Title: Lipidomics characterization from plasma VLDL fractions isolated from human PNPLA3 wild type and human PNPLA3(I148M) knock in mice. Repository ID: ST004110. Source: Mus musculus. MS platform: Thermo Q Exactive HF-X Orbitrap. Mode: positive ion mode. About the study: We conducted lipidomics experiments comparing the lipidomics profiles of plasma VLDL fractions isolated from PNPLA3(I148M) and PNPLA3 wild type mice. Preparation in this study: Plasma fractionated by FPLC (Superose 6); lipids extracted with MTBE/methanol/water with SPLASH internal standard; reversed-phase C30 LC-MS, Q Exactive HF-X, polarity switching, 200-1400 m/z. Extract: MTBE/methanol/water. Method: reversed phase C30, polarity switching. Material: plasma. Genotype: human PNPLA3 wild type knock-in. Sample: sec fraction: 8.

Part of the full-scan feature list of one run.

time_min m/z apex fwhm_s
1.21 346.252 6.8e5 9
1.21 239.128 6.0e5 13
1.21 310.222 4.9e5 9
1.21 293.196 4.7e5 10
1.21 214.180 4.4e5 9
1.21 203.091 4.2e5 10
1.22 250.178 7.1e5 12
1.22 264.180 4.9e5 11
1.24 228.196 1.3e6 13
1.24 279.093 7.5e5 9
1.27 207.170 9.8e5 13
1.33 317.136 9.3e5 13
1.34 230.190 5.8e5 8
1.36 299.183 9.8e5 10
1.36 255.156 5.6e5 16
1.39 249.206 9.9e5 7
1.39 271.188 6.3e5 7
1.39 266.232 5.1e5 7
1.41 244.206 1.1e7 5
1.41 315.122 6.7e5 11
1.42 337.104 5.5e6 10
1.42 332.149 1.6e6 10
1.48 288.290 6.7e5 13
1.51 272.258 5.8e5 10
1.52 250.159 5.1e5 5
1.52 242.284 4.7e5 7
1.61 403.389 1.1e6 8
1.63 306.264 2.9e6 7
1.69 264.175 8.2e5 7
1.73 429.405 9.6e5 11
1.76 365.136 6.3e6 9
1.78 360.180 2.6e6 10
1.78 343.154 1.7e6 10
1.78 388.212 1.1e6 9
1.84 226.012 9.7e5 4
1.84 242.035 8.0e5 4
1.84 359.947 5.6e5 4
1.84 208.039 5.4e5 94
1.84 379.014 4.9e5 5
1.84 261.066 4.5e5 4
